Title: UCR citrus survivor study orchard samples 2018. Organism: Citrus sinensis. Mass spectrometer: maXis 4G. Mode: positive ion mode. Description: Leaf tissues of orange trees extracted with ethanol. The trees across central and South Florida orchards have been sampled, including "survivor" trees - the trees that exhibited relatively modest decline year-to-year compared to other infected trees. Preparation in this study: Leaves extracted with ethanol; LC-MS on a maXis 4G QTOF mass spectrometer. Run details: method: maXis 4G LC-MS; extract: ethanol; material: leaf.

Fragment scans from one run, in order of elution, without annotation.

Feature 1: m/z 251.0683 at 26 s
data = [(85.0280, 11), (126.0563, 6), (136.0632, 8), (138.0563, 20), (144.0646, 14), (162.9999, 6), (168.0671, 5), (186.0244, 11), (186.0810, 8), (195.0623, 6), (204.0394, 5), (221.0471, 6), (226.0825, 5), (251.0660, 100)]

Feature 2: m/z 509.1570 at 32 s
data = [(136.0619, 100), (145.0277, 6), (177.0546, 21), (229.0866, 9), (251.0685, 32), (252.0705, 6), (265.0852, 5), (268.1044, 67), (269.0874, 5), (269.1113, 7), (281.0791, 62), (282.0850, 12), (289.0879, 16), (299.0906, 14)]

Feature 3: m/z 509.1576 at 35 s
data = [(136.0611, 17), (177.0554, 10), (229.0892, 7), (245.1187, 11), (251.0681, 44), (252.0739, 6), (265.0851, 8), (268.1025, 15), (269.0777, 9), (281.0789, 100), (282.0828, 19), (289.0898, 30), (290.0954, 4), (299.0894, 16)]

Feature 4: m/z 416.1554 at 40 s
data = [(116.0723, 18), (139.0394, 100), (140.0422, 10), (148.0759, 4), (152.0582, 10), (160.0750, 30), (166.0852, 6), (191.1189, 18), (192.1192, 4), (229.0877, 8), (254.1049, 8), (301.0877, 4), (416.1555, 25)]

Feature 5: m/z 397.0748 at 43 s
data = [(120.0803, 80), (121.0661, 31), (121.0843, 26), (145.0519, 23), (150.0901, 32), (166.0852, 95), (167.0888, 81), (168.0943, 17), (213.0552, 14), (229.0883, 14), (230.0839, 17), (233.1543, 11), (395.1281, 21), (397.0773, 100)]

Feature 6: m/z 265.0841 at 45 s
data = [(100.0725, 20), (105.0910, 25), (118.0490, 16), (120.0825, 31), (136.0606, 26), (159.0326, 25), (163.0366, 16), (166.0860, 19), (170.0476, 20), (174.0426, 16), (185.0459, 17), (246.0792, 26), (250.1152, 20), (265.0855, 100)]

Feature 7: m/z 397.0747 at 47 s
data = [(116.0721, 12), (120.0817, 62), (121.0647, 34), (121.0816, 24), (150.0903, 14), (160.0603, 8), (166.0848, 74), (167.0886, 52), (229.0860, 9), (230.0881, 8), (234.0796, 9), (395.0605, 8), (395.1353, 16), (397.0745, 100)]

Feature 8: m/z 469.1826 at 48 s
data = [(160.0775, 7), (166.0893, 12), (175.0403, 13), (176.0710, 6), (189.0528, 20), (191.1184, 7), (221.1279, 16), (229.0872, 100), (230.0898, 9), (243.1029, 30), (244.1032, 10), (245.1167, 29), (425.2019, 9), (469.1844, 56)]

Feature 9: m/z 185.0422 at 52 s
data = [(116.9820, 6), (129.0715, 9), (131.0494, 9), (142.0516, 13), (143.0211, 7), (145.9388, 6), (155.0596, 8), (157.0191, 6), (168.0683, 8), (170.0358, 7), (174.0354, 6), (179.0473, 12), (182.0540, 8), (185.0423, 100)]

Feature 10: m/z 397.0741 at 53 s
data = [(103.0384, 7), (105.0337, 16), (121.0641, 35), (127.0387, 10), (150.0903, 16), (152.1080, 15), (167.0641, 8), (179.0714, 10), (185.0426, 7), (234.0756, 43), (353.0777, 12), (386.1138, 10), (395.0598, 11), (397.0773, 100)]

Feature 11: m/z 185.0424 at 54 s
data = [(81.0740, 4), (85.0273, 4), (86.0977, 7), (89.9387, 4), (113.9626, 7), (115.9634, 4), (123.0390, 4), (133.0434, 5), (139.0818, 4), (140.0723, 10), (152.0297, 8), (161.0371, 4), (170.0423, 5), (185.0447, 100)]

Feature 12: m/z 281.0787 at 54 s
data = [(103.0260, 14), (105.0700, 14), (136.0631, 27), (145.0479, 21), (161.0964, 17), (185.0621, 14), (218.0791, 19), (229.0812, 30), (237.0295, 15), (248.1283, 13), (255.0008, 14), (264.0930, 13), (265.0573, 21), (281.0824, 100)]

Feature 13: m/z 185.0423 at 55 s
data = [(81.0716, 4), (110.0577, 4), (116.0672, 6), (116.9738, 3), (128.1050, 4), (129.9286, 4), (133.0340, 4), (143.0256, 4), (158.0679, 4), (167.0771, 6), (170.0390, 12), (171.1189, 4), (173.0417, 4), (185.0419, 100)]

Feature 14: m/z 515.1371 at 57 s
data = [(105.0376, 7), (132.1010, 7), (150.0601, 6), (182.0809, 6), (200.0942, 15), (203.0575, 6), (243.1024, 14), (259.0962, 100), (260.1031, 11), (285.0648, 10), (287.1144, 7), (289.0919, 23), (289.1231, 6), (515.1360, 48)]

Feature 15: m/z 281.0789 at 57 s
data = [(90.0578, 13), (105.0321, 16), (105.0896, 13), (112.0469, 19), (136.0608, 26), (137.0618, 13), (141.0717, 13), (157.1133, 16), (177.0927, 13), (182.0851, 13), (195.0369, 13), (229.0867, 47), (229.1196, 13), (281.0811, 100)]

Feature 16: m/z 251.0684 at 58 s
data = [(81.0713, 3), (86.0938, 3), (102.0257, 3), (105.0325, 9), (136.0617, 66), (156.0821, 3), (159.0706, 3), (163.0423, 4), (184.0095, 4), (251.0677, 100)]

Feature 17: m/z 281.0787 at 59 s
data = [(91.0386, 20), (117.0540, 11), (120.0821, 15), (127.0364, 14), (133.0614, 10), (136.0770, 13), (142.0171, 11), (145.0345, 11), (149.0340, 11), (163.0579, 13), (218.0455, 14), (224.1257, 16), (249.1082, 12), (281.0775, 100)]

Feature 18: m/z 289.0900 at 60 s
data = [(127.0386, 41), (173.1315, 8), (175.0365, 9), (229.0864, 100), (230.0924, 20), (243.0464, 37), (251.0692, 52), (257.0639, 10), (269.0832, 25), (271.0764, 11), (275.0743, 22), (279.0429, 14), (285.0216, 12), (289.0885, 90)]

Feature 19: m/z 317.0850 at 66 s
data = [(105.0337, 100), (106.0371, 12), (123.0443, 7), (147.0299, 6), (317.0858, 45)]

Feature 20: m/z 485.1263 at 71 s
data = [(189.0534, 6), (205.0477, 6), (217.0493, 8), (229.0495, 10), (229.0868, 24), (236.0927, 5), (240.0862, 5), (243.1009, 12), (259.0973, 100), (260.1013, 12), (308.1141, 6), (441.1376, 6), (483.1439, 5), (485.1283, 26)]

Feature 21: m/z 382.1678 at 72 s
data = [(90.0540, 11), (116.0341, 4), (155.0320, 5), (184.0960, 7), (202.0862, 19), (203.0898, 6), (220.1176, 100), (221.1016, 6), (221.1213, 7), (252.0732, 12), (313.1446, 6), (380.1591, 4)]

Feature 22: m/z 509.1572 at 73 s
data = [(127.0402, 5), (171.0121, 5), (207.0659, 14), (229.0850, 5), (251.0698, 48), (265.0838, 10), (269.0789, 7), (280.0813, 5), (281.0790, 100), (282.0829, 16), (299.0904, 19), (300.0934, 5), (345.1348, 6), (387.1273, 5)]

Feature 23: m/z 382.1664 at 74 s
data = [(90.0551, 13), (162.0771, 8), (184.0972, 7), (188.0571, 5), (202.0865, 10), (202.1064, 10), (220.1183, 100), (221.1206, 8), (252.0722, 22), (362.2528, 4)]

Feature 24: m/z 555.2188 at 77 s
data = [(118.0651, 5), (144.0814, 6), (146.0603, 29), (159.0917, 4), (188.0708, 100), (189.0745, 14), (205.0975, 82), (206.1012, 9)]

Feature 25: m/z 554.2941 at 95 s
data = [(110.0718, 10), (129.1013, 7), (145.0273, 4), (145.0502, 3), (156.0770, 40), (157.0796, 4), (177.0535, 9), (229.0901, 5), (249.0748, 5), (258.1460, 10), (269.1614, 9), (293.0981, 3), (327.1589, 7), (554.2951, 100)]

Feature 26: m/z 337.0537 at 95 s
data = [(127.0384, 8), (142.0871, 8), (147.0462, 5), (155.0708, 10), (164.0705, 7), (177.0568, 7), (182.0838, 11), (188.0686, 13), (190.0794, 5), (215.0172, 6), (222.0782, 7), (262.0737, 9), (335.1201, 8), (337.0532, 100)]

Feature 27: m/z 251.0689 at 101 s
data = [(91.0553, 7), (93.0708, 12), (109.1019, 8), (134.0454, 19), (136.0474, 8), (141.0689, 7), (175.1498, 13), (187.1068, 7), (199.1569, 13), (217.0463, 9), (217.1621, 11), (230.9802, 8), (246.9912, 7), (251.0700, 100)]

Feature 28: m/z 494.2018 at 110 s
data = [(85.0278, 5), (109.0277, 5), (121.0643, 29), (122.0675, 5), (152.1068, 21), (163.0566, 5), (177.0538, 5), (181.0495, 100), (182.0523, 6), (197.1199, 14), (265.0815, 7), (325.0903, 11), (491.2262, 5), (494.2044, 61)]

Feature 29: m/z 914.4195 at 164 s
data = [(121.0735, 10), (137.0599, 35), (159.0936, 16), (177.0555, 23), (195.0262, 11), (207.0652, 22), (226.1203, 22), (247.9353, 16), (303.0850, 16), (373.1502, 16), (465.1367, 10), (495.1880, 9), (912.3696, 17), (914.4223, 100)]

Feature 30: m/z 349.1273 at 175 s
data = [(97.0310, 30), (147.0446, 40), (156.1525, 24), (164.0740, 23), (177.0561, 50), (187.0474, 28), (205.1508, 24), (207.0645, 60), (245.1188, 100), (295.0511, 29), (327.0880, 25), (331.2706, 24), (332.0471, 34), (347.0922, 33)]

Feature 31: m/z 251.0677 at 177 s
data = [(79.0572, 10), (97.0633, 8), (109.0296, 9), (114.0528, 8), (145.0634, 7), (147.1067, 8), (164.0307, 9), (172.1165, 7), (177.0133, 9), (182.2026, 7), (195.0683, 9), (229.1133, 10), (231.0529, 7), (251.0691, 100)]

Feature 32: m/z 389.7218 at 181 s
data = [(86.0947, 19), (127.0406, 7), (159.0907, 9), (167.0723, 10), (219.1030, 10), (253.0874, 8), (340.2073, 25), (340.7108, 12), (341.2040, 9), (354.2010, 16), (354.7082, 11), (375.7248, 28), (376.2299, 13), (389.7223, 100)]

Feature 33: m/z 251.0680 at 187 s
data = [(85.0259, 7), (104.0783, 7), (109.8635, 8), (120.1115, 8), (146.0647, 10), (147.1137, 7), (155.0222, 9), (179.0424, 7), (180.0250, 8), (189.1725, 7), (191.0652, 8), (195.0680, 7), (217.1060, 7), (251.0681, 100)]

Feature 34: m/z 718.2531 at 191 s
data = [(137.0591, 32), (151.0382, 21), (167.0709, 19), (175.0379, 20), (177.0555, 57), (181.0495, 18), (191.0706, 85), (207.0674, 42), (209.0825, 100), (229.0889, 25), (263.0939, 30), (387.1453, 57), (388.1497, 21), (417.1561, 36)]

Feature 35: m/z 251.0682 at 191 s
data = [(95.0505, 5), (105.0331, 22), (111.0083, 10), (121.0279, 21), (129.0201, 5), (148.0366, 5), (166.0511, 100), (167.0523, 5), (251.0647, 25)]

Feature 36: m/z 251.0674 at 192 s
data = [(105.0352, 9), (106.0366, 8), (107.0879, 15), (113.0616, 10), (121.0303, 14), (135.1186, 8), (165.9634, 9), (166.0503, 98), (177.1599, 10), (178.9945, 12), (187.1325, 10), (190.0927, 9), (195.0795, 15), (251.0662, 100)]

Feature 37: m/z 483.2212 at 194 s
data = [(242.0459, 6), (257.0683, 32), (259.0961, 10), (285.0628, 22), (286.0674, 8), (289.0542, 28), (303.0751, 39), (304.0784, 7), (318.0980, 100), (319.1021, 33), (480.1530, 25), (481.1543, 21), (481.2034, 7), (483.2223, 53)]

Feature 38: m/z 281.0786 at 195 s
data = [(79.0552, 66), (95.0852, 54), (97.1038, 54), (158.9963, 69), (173.0645, 100), (186.1260, 69), (186.9986, 55), (189.0542, 63), (203.0035, 67), (234.1319, 64), (236.1030, 66), (261.0916, 58), (263.1023, 67), (277.0883, 75)]

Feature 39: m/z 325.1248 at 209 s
data = [(205.0651, 3), (222.0661, 3), (233.0592, 4), (239.0690, 5), (249.0562, 2), (250.0607, 3), (255.0659, 2), (265.0875, 5), (271.0998, 4), (285.1183, 2), (293.0812, 5), (297.1087, 3), (307.0948, 7), (325.1256, 100)]

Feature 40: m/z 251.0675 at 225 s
data = [(100.9791, 12), (105.0355, 88), (111.0052, 32), (129.0193, 16), (131.0888, 15), (135.0667, 11), (159.0440, 12), (160.9898, 14), (162.9909, 12), (169.0736, 11), (189.1622, 11), (215.0252, 23), (233.1153, 12), (251.0703, 100)]

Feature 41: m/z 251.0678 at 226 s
data = [(91.0429, 12), (105.0331, 92), (107.0828, 11), (111.0116, 27), (111.0831, 11), (113.0589, 17), (123.0444, 17), (129.0183, 10), (195.0617, 18), (215.1123, 19), (217.1901, 12), (232.0611, 16), (235.0282, 12), (251.0673, 100)]

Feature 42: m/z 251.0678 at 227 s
data = [(95.0832, 11), (105.0348, 9), (110.0305, 8), (146.1004, 8), (151.1090, 11), (167.1128, 8), (176.0817, 11), (180.0128, 7), (195.0653, 8), (198.1030, 7), (210.0599, 9), (215.1019, 8), (233.1331, 12), (251.0665, 100)]

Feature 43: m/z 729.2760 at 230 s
data = [(119.0504, 4), (147.0434, 7), (175.0388, 29), (207.0657, 100), (208.0689, 13), (219.1033, 9), (369.1216, 14)]

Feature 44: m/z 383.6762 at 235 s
data = [(136.0746, 2), (298.1297, 3), (304.1299, 2), (313.1451, 5), (326.1588, 2), (340.1602, 2), (354.6778, 2), (360.6709, 3), (361.6706, 2), (368.6736, 8), (369.6833, 5), (374.6711, 11), (375.1725, 8), (383.6768, 100)]

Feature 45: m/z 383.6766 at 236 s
data = [(81.0326, 3), (130.0644, 7), (131.0504, 3), (252.0829, 3), (264.0844, 7), (304.1318, 3), (313.1439, 12), (317.1136, 3), (323.0941, 5), (363.3022, 3), (368.6734, 4), (369.6754, 4), (374.6724, 8), (383.6761, 100)]

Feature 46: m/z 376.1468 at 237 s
data = [(130.0643, 26), (131.0662, 2), (136.0047, 1), (137.0603, 2), (142.0666, 1), (170.0590, 4), (221.0668, 2), (249.0921, 1), (302.0373, 1), (312.1208, 2), (345.0577, 3), (350.1118, 1), (360.0830, 5), (376.1471, 100)]

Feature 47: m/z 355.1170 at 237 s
data = [(120.0809, 68), (137.0595, 99), (159.0901, 38), (201.0520, 48), (211.1308, 31), (221.0645, 45), (236.0809, 31), (273.0591, 48), (284.0573, 100), (290.0569, 34), (298.0736, 35), (337.1081, 88), (340.1260, 36), (355.1198, 62)]

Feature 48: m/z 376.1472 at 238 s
data = [(130.0652, 28), (170.0597, 6), (191.0721, 4), (278.0937, 3), (289.0699, 4), (302.0435, 3), (312.1111, 5), (317.0675, 3), (345.0596, 7), (360.0753, 7), (361.0831, 3), (362.1464, 4), (367.1408, 3), (376.1467, 100)]

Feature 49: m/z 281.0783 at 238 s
data = [(81.0691, 15), (126.9818, 14), (145.0981, 13), (165.0723, 10), (170.9920, 10), (190.9887, 14), (193.1578, 12), (200.1173, 11), (217.0757, 14), (223.1454, 20), (224.1071, 40), (234.0702, 16), (279.1609, 11), (281.0783, 100)]

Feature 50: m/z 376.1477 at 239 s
data = [(130.0652, 30), (133.0674, 6), (165.0554, 4), (167.0141, 4), (170.0620, 5), (240.0268, 5), (303.0280, 4), (325.1208, 4), (331.0776, 4), (345.0568, 4), (360.0823, 10), (362.0968, 5), (362.1532, 4), (376.1472, 100)]

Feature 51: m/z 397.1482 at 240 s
data = [(91.0547, 2), (121.0275, 2), (124.0819, 2), (166.0497, 4), (167.0551, 2), (171.0975, 2), (234.0818, 2), (253.1082, 3), (325.1261, 37), (326.1251, 5), (395.2216, 2), (397.1467, 100)]

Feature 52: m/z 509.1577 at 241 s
data = [(165.0920, 10), (165.1293, 7), (251.0686, 36), (252.0718, 6), (265.0787, 9), (269.0763, 8), (271.0474, 6), (281.0803, 72), (282.0845, 7), (299.0882, 21), (300.0914, 5), (337.0306, 4), (463.2292, 8), (507.2203, 100)]

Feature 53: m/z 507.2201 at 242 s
data = [(105.0333, 20), (121.0635, 17), (127.0367, 18), (165.0904, 20), (221.1864, 21), (229.0845, 36), (251.0673, 80), (259.0933, 40), (281.0768, 100), (289.0573, 21), (299.0883, 29), (463.2303, 15), (505.1993, 19), (507.2173, 99)]

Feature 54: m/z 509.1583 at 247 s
data = [(91.0536, 14), (151.0399, 8), (165.0913, 14), (251.0700, 41), (252.0742, 20), (265.0865, 11), (269.0793, 12), (281.0798, 100), (282.0836, 21), (289.0532, 17), (299.0888, 18), (300.0925, 7), (507.2231, 52), (509.1586, 6)]

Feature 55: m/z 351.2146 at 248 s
data = [(116.9878, 4), (161.1344, 4), (201.1300, 3), (207.0661, 4), (230.0882, 3), (239.0701, 3), (249.1129, 4), (259.1504, 5), (271.0887, 3), (287.0635, 3), (291.1675, 4), (306.1024, 5), (349.1440, 45), (351.2147, 100)]

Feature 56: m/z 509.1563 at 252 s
data = [(207.0643, 8), (251.0686, 55), (252.0771, 9), (265.0875, 12), (269.0743, 7), (281.0793, 100), (282.0841, 23), (289.0494, 13), (299.0885, 18), (300.0887, 8), (393.1337, 7), (463.2299, 15), (464.2283, 7), (507.2213, 89)]

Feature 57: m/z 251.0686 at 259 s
data = [(85.0292, 10), (110.0315, 8), (119.0479, 6), (123.1158, 8), (127.0374, 6), (165.0562, 6), (186.0498, 8), (195.0713, 5), (207.0500, 14), (208.0671, 6), (213.0714, 6), (229.0805, 7), (249.1494, 10), (251.0690, 100)]

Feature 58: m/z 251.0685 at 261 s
data = [(88.0139, 9), (99.0851, 10), (135.0773, 6), (139.0257, 9), (165.8803, 4), (195.0667, 24), (196.0734, 9), (219.0176, 10), (221.0038, 6), (233.0936, 9), (233.1841, 8), (235.1776, 8), (251.0712, 100)]

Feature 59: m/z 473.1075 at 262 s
data = [(105.0336, 17), (127.0438, 7), (145.0277, 10), (161.0581, 7), (165.0692, 9), (165.0903, 14), (177.0554, 48), (201.0615, 7), (229.0857, 100), (230.0876, 17), (243.0995, 12), (244.1046, 9), (245.1198, 11), (246.1210, 13)]

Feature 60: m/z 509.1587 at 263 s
data = [(165.0892, 8), (207.0638, 8), (251.0700, 49), (252.0734, 12), (265.0834, 18), (267.0959, 10), (269.0791, 18), (281.0794, 100), (282.0826, 17), (285.1196, 6), (299.0886, 23), (407.1617, 6), (421.2475, 6), (507.2178, 22)]

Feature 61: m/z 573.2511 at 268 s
data = [(81.0311, 2), (99.0418, 2), (125.0569, 4), (145.1022, 2), (183.0986, 2), (229.0848, 2), (243.1720, 4), (311.1268, 2), (327.1579, 2), (343.1319, 3), (345.2373, 13), (346.2396, 5), (349.1432, 5), (573.2527, 100)]

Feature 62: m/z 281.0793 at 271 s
data = [(91.0518, 7), (113.0559, 6), (115.0784, 8), (119.0828, 6), (121.0637, 15), (123.0810, 10), (131.0501, 38), (173.1354, 8), (185.0602, 7), (211.0903, 7), (221.0813, 14), (250.0567, 7), (263.1324, 14), (281.0813, 100)]

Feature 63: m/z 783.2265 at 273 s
data = [(365.0629, 4), (381.0594, 16), (395.1110, 81), (396.1130, 15), (411.1063, 100), (412.1096, 22), (779.3886, 5), (780.3848, 5)]

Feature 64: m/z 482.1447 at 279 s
data = [(188.0697, 7), (244.0615, 77), (245.0605, 10), (251.0685, 75), (252.0716, 21), (259.1003, 12), (269.0784, 12), (272.0546, 72), (273.0599, 13), (274.0655, 7), (319.1564, 8), (464.1289, 5), (479.1274, 5), (482.1441, 100)]

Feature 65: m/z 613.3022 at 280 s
data = [(120.0823, 28), (188.1473, 23), (285.1567, 26), (303.0546, 24), (303.0931, 38), (304.0900, 23), (325.1228, 31), (339.0687, 22), (354.0958, 76), (451.7260, 38), (452.2228, 54), (452.7278, 59), (570.2598, 20), (613.3105, 100)]

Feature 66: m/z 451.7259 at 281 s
data = [(315.6691, 1), (323.1357, 1), (345.6707, 4), (346.1681, 1), (352.6708, 3), (353.1749, 1), (381.1806, 2), (388.1972, 2), (402.2078, 2), (402.7122, 2), (407.2047, 1), (437.7268, 4), (438.2297, 3), (451.7258, 100)]

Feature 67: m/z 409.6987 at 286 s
data = [(130.0646, 14), (170.0617, 2), (217.0800, 2), (231.0813, 2), (257.0793, 2), (265.0641, 2), (285.0403, 2), (331.6691, 4), (345.1718, 4), (345.6655, 3), (367.1925, 3), (374.1806, 2), (395.7079, 3), (409.6969, 100)]

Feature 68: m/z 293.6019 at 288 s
data = [(99.0438, 14), (147.0548, 15), (151.0330, 14), (165.0705, 15), (182.1009, 14), (185.1310, 14), (192.0822, 16), (207.0633, 14), (251.0722, 100), (252.0814, 27), (260.0496, 15), (273.0827, 21), (280.0689, 17), (282.0956, 88)]

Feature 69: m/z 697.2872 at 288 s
data = [(120.0805, 23), (134.0975, 14), (146.0600, 21), (206.0827, 12), (229.0858, 100), (230.0889, 9), (251.0802, 10), (281.1644, 10), (293.1305, 21), (325.1552, 13), (474.2032, 18), (653.2999, 16), (654.3016, 11), (697.2901, 64)]

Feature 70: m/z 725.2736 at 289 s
data = [(207.0617, 15), (229.0829, 16), (251.0692, 27), (252.0709, 16), (259.0968, 100), (260.0987, 21), (269.0844, 21), (343.0691, 17), (355.1549, 16), (395.1083, 88), (396.1130, 46), (493.1806, 36), (722.2545, 18), (723.4049, 18)]

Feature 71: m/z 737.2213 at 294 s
data = [(335.0544, 6), (365.1006, 74), (366.1046, 16), (395.1111, 100), (396.1149, 19)]

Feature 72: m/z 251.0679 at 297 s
data = [(83.0480, 8), (119.0839, 7), (122.0337, 11), (184.1127, 9), (191.1060, 10), (195.0677, 9), (201.0648, 14), (204.0260, 16), (211.0237, 10), (217.1533, 10), (220.0284, 11), (228.0508, 9), (233.0691, 8), (251.0690, 100)]

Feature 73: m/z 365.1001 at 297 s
data = [(87.0462, 6), (119.0516, 8), (137.1369, 9), (177.0476, 10), (193.0527, 13), (221.0812, 11), (239.0236, 8), (243.0690, 7), (320.1558, 7), (322.0851, 9), (332.0332, 7), (341.0654, 7), (363.1109, 17), (365.0975, 100)]

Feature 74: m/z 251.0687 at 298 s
data = [(79.0510, 7), (103.0078, 9), (107.0482, 9), (120.0576, 7), (160.0506, 7), (161.0970, 8), (165.0526, 13), (185.0566, 10), (191.1456, 14), (195.0714, 13), (203.1067, 10), (219.1068, 11), (227.0609, 9), (251.0715, 100)]

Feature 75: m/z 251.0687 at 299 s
data = [(120.0818, 7), (135.1175, 12), (145.1021, 7), (157.0944, 8), (162.9935, 16), (165.0728, 8), (177.0628, 12), (204.0175, 11), (210.0058, 8), (217.1058, 8), (223.1062, 8), (225.0415, 8), (249.0618, 9), (251.0685, 100)]

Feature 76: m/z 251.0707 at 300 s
data = [(93.0720, 15), (149.0187, 17), (156.9909, 12), (193.0845, 16), (193.9937, 14), (204.0153, 13), (205.0830, 12), (206.9902, 11), (213.0932, 13), (225.0489, 13), (232.0513, 12), (239.0837, 12), (249.1134, 13), (251.0715, 100)]

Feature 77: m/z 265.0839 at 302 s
data = [(99.9982, 20), (141.0235, 19), (159.0335, 39), (170.0328, 20), (177.0445, 22), (183.0844, 19), (190.0733, 24), (195.0619, 20), (213.0571, 21), (239.9803, 19), (247.0910, 17), (263.0748, 21), (263.1991, 22), (265.0813, 100)]

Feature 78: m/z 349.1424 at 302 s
data = [(155.0227, 7), (224.0582, 6), (229.0884, 13), (251.0007, 7), (252.0757, 6), (288.0741, 6), (315.0802, 8), (316.0484, 14), (324.0744, 5), (331.0724, 7), (332.0740, 21), (347.1030, 51), (347.1852, 6), (349.1419, 100)]

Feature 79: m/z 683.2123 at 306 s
data = [(395.0772, 16), (410.0992, 10), (425.1227, 100), (426.1243, 22), (427.1365, 14)]

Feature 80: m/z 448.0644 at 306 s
data = [(165.9774, 7), (194.0093, 100), (195.0119, 12), (196.0092, 5), (281.0790, 30), (282.0794, 4), (448.0635, 19)]

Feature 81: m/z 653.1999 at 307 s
data = [(395.0743, 10), (410.0990, 11), (425.1227, 100), (426.1223, 21), (427.1355, 9)]

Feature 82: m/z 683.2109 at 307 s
data = [(395.0750, 7), (396.0779, 4), (410.0966, 11), (425.1213, 100), (426.1217, 26), (427.1319, 10), (428.1388, 4)]

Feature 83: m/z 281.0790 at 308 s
data = [(115.0346, 8), (165.0661, 8), (181.0869, 8), (194.0086, 18), (195.0124, 8), (198.1441, 10), (223.1011, 9), (233.0390, 8), (243.0598, 10), (259.0822, 9), (264.1966, 8), (265.0904, 9), (269.1210, 14), (281.0806, 100)]

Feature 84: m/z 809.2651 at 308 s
data = [(145.0265, 5), (211.0616, 13), (241.0726, 5), (312.1012, 7), (329.1044, 7), (339.0879, 4), (343.0791, 7), (357.0973, 6), (358.1100, 5), (373.1288, 100), (374.1305, 17), (375.1357, 8)]

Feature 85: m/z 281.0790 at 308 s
data = [(109.1056, 6), (160.1084, 17), (175.1485, 6), (179.0902, 9), (181.0882, 7), (182.1020, 9), (203.1033, 7), (203.1250, 6), (227.0348, 7), (243.0540, 11), (248.0904, 8), (252.0571, 7), (268.0791, 8), (281.0819, 100)]

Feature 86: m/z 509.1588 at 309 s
data = [(151.0791, 5), (177.0534, 5), (181.0865, 5), (251.0678, 58), (252.0698, 14), (259.0973, 6), (260.0685, 5), (265.0831, 37), (269.0845, 13), (281.0790, 100), (282.0827, 28), (299.0879, 23), (507.1600, 5), (507.2852, 5)]

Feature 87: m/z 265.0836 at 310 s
data = [(81.0665, 50), (125.0214, 45), (134.0598, 50), (148.0513, 46), (155.0880, 100), (177.0459, 53), (179.0500, 59), (206.0921, 50), (213.9932, 51), (236.0238, 54), (236.9910, 57), (243.0905, 54), (245.0235, 71), (263.0739, 70)]

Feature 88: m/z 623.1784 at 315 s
data = [(177.0543, 14), (277.1779, 10), (335.0492, 21), (350.0754, 6), (359.1181, 7), (365.1010, 100), (366.1075, 15), (373.0970, 8), (397.0936, 28), (401.0689, 19), (403.0786, 7), (409.0889, 10), (410.1077, 9), (623.1751, 79)]

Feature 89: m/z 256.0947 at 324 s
data = [(187.0402, 9), (189.0555, 31), (201.0544, 19), (203.0344, 14), (205.0460, 29), (217.0475, 47), (226.0322, 11), (226.0647, 11), (227.0713, 35), (229.0503, 100), (231.1134, 9), (243.0660, 17), (244.0720, 23), (245.1077, 23)]

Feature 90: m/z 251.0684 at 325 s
data = [(85.1041, 7), (93.0685, 8), (103.0077, 5), (128.0600, 7), (185.0160, 7), (193.1219, 5), (195.0101, 8), (195.0605, 6), (205.1579, 7), (218.0414, 6), (229.0311, 5), (245.1036, 9), (249.1138, 6), (251.0694, 100)]

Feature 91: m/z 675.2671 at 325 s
data = [(468.1779, 12), (497.1812, 22), (498.1844, 11), (514.1821, 10), (524.1681, 17), (556.1998, 17), (557.2006, 10), (597.1982, 19), (629.2241, 100), (630.2264, 59), (631.2247, 25), (647.2391, 18), (648.2402, 15), (675.2680, 73)]
